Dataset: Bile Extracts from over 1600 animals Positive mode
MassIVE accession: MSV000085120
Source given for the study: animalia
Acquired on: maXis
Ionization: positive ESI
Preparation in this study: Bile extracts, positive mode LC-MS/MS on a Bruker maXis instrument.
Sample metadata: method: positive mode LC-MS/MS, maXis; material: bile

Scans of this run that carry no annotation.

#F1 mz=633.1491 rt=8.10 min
m/e = 225.0217 225.0578 285.0094 299.0651 300.0658 301.0516 357.0653 358.0706 631.4560 633.1500
I(rel) = 1 3 2 2 2 2 2 2 1 100

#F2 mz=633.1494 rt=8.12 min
m/e = 223.0627 225.0557 285.0125 286.0110 301.0548 356.0739 357.0693 360.0293 361.0244 633.1483
I(rel) = 3 2 1 1 2 2 3 1 1 100

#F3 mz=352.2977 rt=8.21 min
m/e = 125.0007 142.0663 144.0834 156.0785 184.0470 184.0737 262.2508 263.2473 264.2695 352.2986
I(rel) = 8 10 3 8 3 35 13 3 9 100

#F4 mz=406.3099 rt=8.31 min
m/e = 130.0674 143.0780 156.0801 168.0826 183.0685 184.0721 196.0785 264.2688 378.3169 406.3074
I(rel) = 5 4 4 5 5 14 11 5 8 100

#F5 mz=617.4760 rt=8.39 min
m/e = 235.1288 253.1602 267.9276 305.2579 335.2167 349.9844 540.0062 560.2674 615.4467 617.4670
I(rel) = 29 12 13 13 93 13 18 14 21 100

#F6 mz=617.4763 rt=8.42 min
m/e = 195.1037 335.2173 336.2235 353.9542 455.9849 540.0118 558.0139 560.2523 615.4651 617.4705
I(rel) = 11 58 13 9 9 10 9 13 24 100

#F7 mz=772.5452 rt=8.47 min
m/e = 131.0934 184.0743 203.1523 203.1791 204.1846 226.9537 330.2842 361.2707 362.2743 375.2957
I(rel) = 8 100 9 10 8 17 8 87 28 8

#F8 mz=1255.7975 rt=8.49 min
m/e = 139.0621 144.0661 186.0778 204.0854 205.0887 366.0739 366.1384 367.1371 368.1439 548.5403
I(rel) = 5 6 19 37 6 6 100 14 5 10

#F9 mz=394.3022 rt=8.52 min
m/e = 130.0679 156.0815 168.0776 170.0991 182.0995 184.0765 196.0720 197.0758 366.3058 394.3067
I(rel) = 13 4 5 3 6 9 7 3 8 100

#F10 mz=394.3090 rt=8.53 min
m/e = 130.0678 156.0769 168.0811 170.0801 183.0740 184.0773 184.8829 196.0791 366.3143 394.3079
I(rel) = 4 4 7 4 7 12 5 4 11 100

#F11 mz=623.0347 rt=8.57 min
m/e = 331.9550 393.9664 413.9706 415.9752 455.9965 475.9987 477.9921 540.0033 558.0170 623.0327
I(rel) = 13 23 21 13 11 21 40 100 38 98

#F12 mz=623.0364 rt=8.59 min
m/e = 351.9614 393.9681 413.9803 415.9734 455.9781 475.9886 477.9863 540.0038 541.0124 558.0150
I(rel) = 12 19 20 14 20 21 39 100 12 36

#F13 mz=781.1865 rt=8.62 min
m/e = 146.9828 184.0738 185.0736 528.4475 529.4412 652.4307 652.4686 711.5201 723.4995 781.1923
I(rel) = 7 100 6 6 4 5 4 9 9 50

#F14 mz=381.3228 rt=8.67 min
m/e = 158.0809 159.0881 168.0821 171.0923 172.1001 184.0772 184.8903 185.1095 379.2879 381.3222
I(rel) = 5 7 4 8 5 8 8 7 5 100

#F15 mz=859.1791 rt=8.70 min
m/e = 184.0736 185.0733 216.9254 226.9496 574.2460 856.5050 857.1674 857.4723 857.5237 859.1702
I(rel) = 100 5 8 7 18 10 26 8 10 21

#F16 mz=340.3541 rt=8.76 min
m/e = 114.0934 128.1063 135.1174 142.1622 149.1284 184.0694 184.8827 247.2472 321.3094 340.3578
I(rel) = 7 6 10 5 5 10 7 6 10 100

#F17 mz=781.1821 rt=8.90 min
m/e = 184.0734 223.0534 299.0632 300.0638 355.0660 356.0735 357.0589 359.0182 373.0899 781.1851
I(rel) = 2 1 1 1 2 1 2 1 1 100

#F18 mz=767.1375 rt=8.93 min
m/e = 158.9679 184.0741 200.9576 226.9038 226.9392 270.9675 362.9334 532.4821 765.5112 767.1306
I(rel) = 15 18 8 5 22 8 7 8 5 100

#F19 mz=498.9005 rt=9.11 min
m/e = 158.9619 203.1080 226.9498 273.1825 294.9325 470.3774 470.4125 471.4151 496.3914 497.2476
I(rel) = 79 11 100 9 15 9 12 9 8 10

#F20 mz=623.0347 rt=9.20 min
m/e = 353.9558 393.9703 413.9753 415.9666 455.9812 475.9909 477.9961 540.0002 558.0100 623.0322
I(rel) = 18 30 25 22 34 37 38 100 37 94

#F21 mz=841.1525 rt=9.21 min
m/e = 158.9323 161.1366 167.9760 184.0788 300.0580 300.2368 358.8661 457.2335 839.2354 841.1632
I(rel) = 6 5 6 23 6 5 5 6 25 100

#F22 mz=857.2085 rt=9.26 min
m/e = 226.9489 854.9564 855.0439 855.2109 857.2050
I(rel) = 3 2 7 100 79

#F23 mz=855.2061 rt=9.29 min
m/e = 223.0659 299.0633 355.0685 356.0747 357.0649 359.0249 360.0255 361.0261 371.1073 855.2072
I(rel) = 1 2 2 1 1 2 1 1 1 100

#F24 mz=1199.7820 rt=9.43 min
m/e = 206.1293 1197.6735 1197.7622 1199.7732
I(rel) = 1 2 4 100

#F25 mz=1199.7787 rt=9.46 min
m/e = 219.1765 226.9476 514.6202 675.3527 1196.7734 1197.7838 1199.7747
I(rel) = 2 4 2 2 2 3 100

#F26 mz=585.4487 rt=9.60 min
m/e = 107.9698 135.0083 158.9670 216.9185 226.9512 244.9801 529.3759 582.5570 583.6174 585.4479
I(rel) = 9 9 6 7 8 7 9 6 7 100

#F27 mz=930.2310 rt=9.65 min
m/e = 216.9230 226.9554 301.0569 355.0658 356.0591 357.0668 359.0237 362.9327 373.0997 930.2318
I(rel) = 7 9 4 4 4 6 3 4 4 100

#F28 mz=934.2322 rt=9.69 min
m/e = 158.9714 226.9525 929.2213 930.2230 930.9574 931.0367 931.2222 932.0073 932.2291 934.2245
I(rel) = 3 7 2 48 2 3 100 3 57 23

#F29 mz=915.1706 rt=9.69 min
m/e = 158.9602 216.9242 218.9199 226.9417 286.9840 362.9165 488.8724 546.3584 913.2582 915.1732
I(rel) = 8 8 7 10 6 7 6 8 6 100

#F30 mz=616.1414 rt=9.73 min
m/e = 167.0520 241.0905 287.0066 301.0565 302.0580 305.0121 356.0558 357.0731 358.0701 616.1431
I(rel) = 17 16 18 22 18 14 16 34 28 100

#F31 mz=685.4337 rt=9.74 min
m/e = 142.9733 158.9629 184.0725 216.9186 218.9268 226.9458 270.9438 615.1360 683.5141 685.4379
I(rel) = 3 4 3 6 7 7 3 5 3 100

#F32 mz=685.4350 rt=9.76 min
m/e = 685.4308
I(rel) = 100

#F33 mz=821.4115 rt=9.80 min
m/e = 226.9584 685.3059 685.4379 686.2483 686.4376 687.4398
I(rel) = 3 7 100 2 51 14

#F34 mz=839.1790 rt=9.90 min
m/e = 158.9646 173.0840 226.8916 226.9536 362.9250 373.0797 430.9162 702.5945 703.6000 839.1779
I(rel) = 11 8 8 100 23 7 14 7 12 89

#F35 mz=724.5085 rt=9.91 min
m/e = 226.9503 588.5345 589.5370 685.4373 686.4431 687.4414
I(rel) = 2 13 5 100 33 5

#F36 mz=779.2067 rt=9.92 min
m/e = 135.0094 158.9718 200.9506 226.9534 299.0541 314.9973 357.0672 361.0216 639.4948 779.2079
I(rel) = 8 7 20 21 8 8 7 8 7 100

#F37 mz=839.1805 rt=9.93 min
m/e = 135.0019 158.9657 208.8875 226.9525 294.9295 356.0717 362.9171 372.1102 430.9170 839.1718
I(rel) = 10 19 8 100 15 12 41 11 14 98

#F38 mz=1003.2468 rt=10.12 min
m/e = 158.9668 226.9522 299.0589 355.0721 356.0693 357.0623 359.0227 371.1045 373.0912 1003.2467
I(rel) = 6 20 8 12 7 5 9 6 5 100

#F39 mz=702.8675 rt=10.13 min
m/e = 158.9651 226.9515 294.9369 362.9327 430.9019 632.5592 633.5597 634.5841 635.5292 635.5735
I(rel) = 21 100 16 8 3 6 4 12 6 5

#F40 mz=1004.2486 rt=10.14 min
m/e = 226.9547 299.0627 355.0674 359.0238 361.0202 362.9309 371.1087 373.0933 430.0909 1004.2501
I(rel) = 11 5 7 5 5 4 4 4 3 100

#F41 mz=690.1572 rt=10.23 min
m/e = 216.9220 226.9480 239.0941 301.0628 359.0244 360.0240 361.0241 362.0216 687.4468 690.1573
I(rel) = 13 11 10 10 10 9 36 14 10 100

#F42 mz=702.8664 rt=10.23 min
m/e = 156.9937 158.9640 226.9514 227.9576 294.9400 362.9261 365.8486 430.9291 450.8769 634.5797
I(rel) = 2 22 100 4 7 11 2 3 3 3

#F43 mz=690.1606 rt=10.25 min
m/e = 167.0572 216.9171 226.9533 239.0956 361.0297 362.0290 363.0163 686.4419 687.4384 690.1539
I(rel) = 11 19 27 11 24 12 13 11 9 100

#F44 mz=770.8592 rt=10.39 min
m/e = 158.9625 226.9520 294.9358 362.9266 430.9141 704.5269 704.6144 705.5478 705.6237 706.6212
I(rel) = 11 100 13 11 5 13 62 5 25 8

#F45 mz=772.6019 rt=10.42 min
m/e = 158.9662 226.9519 237.0816 294.9402 362.9257 430.9123 704.5088 704.6153 705.6220 706.6140
I(rel) = 22 93 5 9 10 5 10 100 60 8

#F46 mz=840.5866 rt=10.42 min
m/e = 158.9683 226.9503 294.9412 362.9270 430.9136 704.6155 705.6162 706.5197 706.5983 706.6299
I(rel) = 11 98 11 17 10 100 56 10 8 9

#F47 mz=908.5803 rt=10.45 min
m/e = 158.9646 226.9518 227.9576 294.9370 299.0591 355.0633 362.9245 429.0945 430.9204 704.6187
I(rel) = 38 100 13 13 13 15 20 12 16 12

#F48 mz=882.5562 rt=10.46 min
m/e = 158.9641 200.9535 226.9510 227.9577 270.9781 336.9267 406.9568 474.9448 678.6103 679.6165
I(rel) = 19 9 100 9 18 15 10 10 18 13

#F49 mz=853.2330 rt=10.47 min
m/e = 158.9601 204.9844 225.0339 226.9531 270.9781 356.0732 357.0651 362.9214 429.0882 853.2308
I(rel) = 10 9 8 34 7 13 16 11 8 100

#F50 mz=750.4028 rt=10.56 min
m/e = 216.9194 226.9462 678.5826 693.3508 709.2545 709.3737 710.3830 711.3727 712.3840 750.3967
I(rel) = 5 14 5 5 10 100 63 59 23 5

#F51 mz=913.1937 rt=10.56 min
m/e = 158.9656 200.9559 223.0721 226.9509 355.0687 356.0630 357.0550 431.0863 642.5558 913.1926
I(rel) = 12 9 9 52 17 9 6 9 10 100

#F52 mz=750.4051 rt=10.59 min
m/e = 270.9782 616.5660 709.2447 709.2897 709.3758 710.3799 711.2791 711.3759 712.3560 712.3940
I(rel) = 7 7 7 14 100 49 7 53 16 17

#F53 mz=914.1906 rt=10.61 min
m/e = 158.9620 167.0508 226.9521 243.9441 356.0668 357.0745 359.0171 373.0972 430.9188 914.1836
I(rel) = 20 11 62 9 11 12 14 11 12 100

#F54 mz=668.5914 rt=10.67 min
m/e = 135.0066 158.9703 200.9490 226.0879 226.9477 264.2557 270.9550 270.9770 311.3008 668.5891
I(rel) = 8 8 3 3 19 3 4 4 3 100

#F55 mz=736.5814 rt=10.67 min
m/e = 158.9630 226.9499 228.9535 270.9710 362.9234 668.4449 668.5903 669.6005 670.6037 691.4881
I(rel) = 25 49 7 6 9 8 100 52 9 6

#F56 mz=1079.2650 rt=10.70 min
m/e = 226.9513 227.9518 299.0605 355.0631 359.0373 447.1300 1077.0264 1077.1309 1077.2606 1079.2689
I(rel) = 27 7 10 7 9 7 11 13 80 100

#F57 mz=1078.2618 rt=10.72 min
m/e = 226.9524 294.9427 355.0612 356.0656 357.0641 359.0355 371.1086 373.0984 429.0659 1078.2637
I(rel) = 15 7 8 11 8 12 6 8 6 100

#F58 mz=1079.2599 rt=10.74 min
m/e = 226.9524 299.0635 355.0756 356.0660 357.0752 371.0942 372.1036 1077.0670 1077.2623 1079.2711
I(rel) = 14 5 5 10 8 6 8 7 84 100

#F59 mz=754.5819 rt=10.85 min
m/e = 686.6068 687.5964 688.3909 688.5173 688.6196 689.5706 689.6158 690.6197 710.3589 711.3588
I(rel) = 100 67 11 18 71 9 26 8 11 14

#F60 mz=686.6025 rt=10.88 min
m/e = 280.2740 686.5985
I(rel) = 5 100

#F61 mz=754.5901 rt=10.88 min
m/e = 226.9572 686.4435 686.5977 687.6071 687.6763 688.4777 688.6058 689.6223 690.6103 712.3558
I(rel) = 16 8 100 52 8 9 59 36 7 7

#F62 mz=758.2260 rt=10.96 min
m/e = 149.0438 167.0565 225.0440 239.0954 299.0629 300.0613 355.0675 359.0289 360.0311 415.0291
I(rel) = 17 47 29 66 100 26 26 62 31 26

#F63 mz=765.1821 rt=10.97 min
m/e = 168.0640 299.0703 300.0662 301.0537 302.0600 303.0571 361.0416 762.9749 763.1805 765.1797
I(rel) = 5 6 6 6 3 4 5 4 100 78

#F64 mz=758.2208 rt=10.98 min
m/e = 167.0567 225.0437 239.0954 299.0612 300.0610 355.0672 359.0250 360.0239 415.0341 429.0815
I(rel) = 50 26 50 100 26 23 57 18 30 22

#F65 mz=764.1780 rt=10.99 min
m/e = 167.0535 169.0512 225.0457 239.0968 299.0671 300.0581 301.0580 359.0218 361.0254 764.1786
I(rel) = 11 8 9 10 14 12 9 6 8 100

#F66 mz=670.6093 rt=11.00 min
m/e = 158.9737 226.9460 265.9342 667.5852 668.5927 670.6058
I(rel) = 6 7 5 5 11 100

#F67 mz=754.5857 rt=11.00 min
m/e = 167.0570 225.0422 239.0958 299.0587 355.0702 359.0297 415.0334 429.0903 503.0940 686.6104
I(rel) = 35 35 52 100 31 54 24 21 15 16

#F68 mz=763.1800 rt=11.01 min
m/e = 167.0578 239.0957 240.0954 299.0656 300.0568 301.0584 359.0299 360.0244 361.0301 763.1782
I(rel) = 20 14 10 29 20 14 12 15 13 100

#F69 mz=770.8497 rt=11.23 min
m/e = 156.9940 158.9665 226.9516 270.9793 294.9281 341.9525 362.9135 427.2153 430.9232
I(rel) = 4 13 100 4 7 4 13 4 4

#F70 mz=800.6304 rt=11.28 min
m/e = 225.0440 226.9544 355.0633 732.4567 732.5334 732.6385 733.6488 734.6161 734.6653 735.6667
I(rel) = 9 21 8 7 11 100 62 7 15 6

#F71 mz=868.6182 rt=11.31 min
m/e = 158.9649 226.9514 243.9218 294.9406 460.9368 732.6479 733.5858 733.6523 734.5992 734.6469
I(rel) = 11 26 6 6 6 100 17 44 7 13

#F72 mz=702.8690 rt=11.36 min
m/e = 158.9422 158.9637 159.9732 226.9523 258.9567 292.9548 294.9353 362.9195 700.6167
I(rel) = 7 28 4 100 4 4 8 6 21

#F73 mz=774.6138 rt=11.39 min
m/e = 226.9499 298.0174 299.1205 706.4789 706.5199 706.6313 707.4973 707.6277 708.6290 709.6637
I(rel) = 35 11 8 10 11 100 8 45 14 9

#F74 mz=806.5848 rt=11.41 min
m/e = 158.9674 226.9554 670.4353 670.4784 670.6100 671.4901 671.6165 672.6000 674.6130 675.5804
I(rel) = 5 13 4 5 100 4 27 8 10 5

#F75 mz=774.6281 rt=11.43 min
m/e = 158.9686 226.9531 704.6509 706.6292 707.4831 707.5325 707.6295 708.6457 709.6398 729.5992
I(rel) = 8 26 6 100 6 6 44 15 7 7

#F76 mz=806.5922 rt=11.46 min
m/e = 226.9474 670.3544 670.4170 670.4974 670.6118 671.4464 671.6128 672.6146 674.5569 674.6217
I(rel) = 2 3 3 8 100 3 60 11 6 6

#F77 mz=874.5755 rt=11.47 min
m/e = 158.9371 158.9673 226.9515 227.9615 235.0748 305.2638 345.9100 670.6071 671.6241
I(rel) = 11 92 100 6 5 4 4 27 18

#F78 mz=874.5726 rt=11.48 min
m/e = 158.9668 159.9746 226.9523 227.9519 670.4542 670.6164 671.5871 671.6171 672.6030 674.6063
I(rel) = 100 5 97 9 8 36 8 10 8 6

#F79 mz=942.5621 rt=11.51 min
m/e = 158.9641 226.8468 226.9510 227.9505 294.9364 404.9271 670.5173 670.6096 671.5579 672.5972
I(rel) = 33 3 100 8 7 2 4 12 6 3

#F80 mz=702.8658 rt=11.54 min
m/e = 151.1682 158.9420 158.9671 226.9500 294.9373 298.0349 700.6186
I(rel) = 5 11 30 100 15 5 9

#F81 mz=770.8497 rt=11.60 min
m/e = 134.9978 158.9556 226.9486 227.9555 294.9338 362.9301 700.6210 701.6239 706.6436 728.6030
I(rel) = 7 19 100 9 12 22 10 7 24 8

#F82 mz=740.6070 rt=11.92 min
m/e = 200.9447 226.9541 670.6111 671.6143 672.5272 672.6251 673.4300 673.6103 674.6356 675.6436
I(rel) = 5 10 25 11 8 100 5 31 11 5

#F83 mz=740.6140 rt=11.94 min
m/e = 670.6020 671.5818 671.6218 672.6223 673.4534 673.5266 673.6342 674.6302 675.5190 675.6253
I(rel) = 7 2 4 100 2 6 54 14 3 5

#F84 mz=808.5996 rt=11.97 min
m/e = 162.0466 226.9553 670.6053 671.5921 672.4553 672.6213 673.4733 673.6269 674.6139 674.6438
I(rel) = 3 3 8 5 7 100 4 52 7 11

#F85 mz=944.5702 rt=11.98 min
m/e = 135.0064 158.9639 226.9521 227.9581 294.9344 534.9710 670.6288 672.5762 672.6271 673.6149
I(rel) = 5 28 100 5 14 3 3 10 16 13

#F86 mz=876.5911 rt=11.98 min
m/e = 158.9649 226.9173 226.9525 239.0904 355.0701 672.5339 672.6266 673.5875 673.6230 674.6073
I(rel) = 100 11 68 8 9 6 30 14 13 8

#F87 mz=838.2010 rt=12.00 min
m/e = 167.0626 226.9527 239.0907 294.9396 299.0610 356.0726 357.0698 362.9331 430.9212 838.2029
I(rel) = 12 77 12 11 18 12 13 16 16 100

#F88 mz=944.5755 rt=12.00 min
m/e = 158.9667 159.9685 200.9497 226.9061 226.9519 270.9808 294.9427 672.5261 672.6304 673.6222
I(rel) = 34 3 3 4 100 5 19 4 11 3

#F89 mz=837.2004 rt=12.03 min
m/e = 167.0578 225.0444 226.9511 239.0948 299.0652 355.0739 356.0704 357.0685 362.9292 837.2043
I(rel) = 10 9 37 19 20 21 10 12 9 100

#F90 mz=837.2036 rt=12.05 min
m/e = 167.0543 226.9513 239.0922 299.0652 300.0629 355.0668 356.0721 357.0689 362.9303 837.2023
I(rel) = 9 46 19 12 10 19 13 18 11 100

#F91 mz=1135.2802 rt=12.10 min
m/e = 158.9676 167.0547 225.0489 226.9536 239.0841 357.0630 1001.2811 1002.2910 1133.2710 1135.2784
I(rel) = 8 13 8 28 11 8 7 9 83 100

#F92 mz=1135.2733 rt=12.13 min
m/e = 158.9662 200.9493 226.9490 239.0958 352.8979 430.8877 447.9153 592.9033 1133.2815 1135.2819
I(rel) = 10 6 32 7 8 6 6 6 97 100

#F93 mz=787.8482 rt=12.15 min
m/e = 107.9674 158.9672 200.9516 226.9517 243.9380 294.9366 362.9192 379.9210 720.6386 721.6610
I(rel) = 13 31 13 100 31 13 14 12 24 11

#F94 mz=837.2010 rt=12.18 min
m/e = 158.9669 218.9209 226.9525 239.0894 294.9390 362.9259 430.8595 430.9070 498.9087 837.2026
I(rel) = 12 5 100 6 15 28 6 14 5 57

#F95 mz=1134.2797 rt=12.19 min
m/e = 158.9642 226.9162 226.9509 239.0833 294.9429 362.9196 430.9214 498.8978 560.2575 1134.2841
I(rel) = 4 2 14 2 2 2 4 2 2 100

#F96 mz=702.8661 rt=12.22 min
m/e = 158.9640 184.0739 226.9513 227.9535 294.9386 362.9238 430.9106
I(rel) = 21 3 100 5 4 14 6

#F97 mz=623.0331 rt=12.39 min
m/e = 331.9561 393.9729 415.9718 455.9904 475.9937 477.9912 540.0042 541.0143 558.0230 623.0312
I(rel) = 20 32 16 23 21 36 100 16 26 96

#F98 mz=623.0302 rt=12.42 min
m/e = 393.9663 413.9765 415.9754 455.9809 475.9927 477.9861 540.0059 541.0073 558.0162 623.0330
I(rel) = 23 13 14 19 24 35 100 10 30 90

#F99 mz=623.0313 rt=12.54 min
m/e = 393.9690 413.9749 415.9713 455.9866 475.9943 477.9873 540.0056 541.0104 558.0182 623.0321
I(rel) = 18 13 15 19 22 39 87 14 35 100

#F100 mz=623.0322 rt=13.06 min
m/e = 393.9698 413.9757 415.9691 455.9895 475.9941 477.9868 540.0058 541.0020 558.0172 623.0317
I(rel) = 21 14 13 20 21 39 100 12 34 93

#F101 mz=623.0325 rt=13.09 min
m/e = 393.9680 413.9758 415.9706 455.9896 475.9920 477.9888 540.0037 541.0074 558.0157 623.0328
I(rel) = 24 14 15 19 26 39 100 13 32 91

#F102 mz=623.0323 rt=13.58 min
m/e = 331.9530 393.9707 413.9769 415.9725 455.9882 475.9928 477.9896 540.0067 558.0195 623.0317
I(rel) = 12 28 15 14 23 22 38 100 32 88
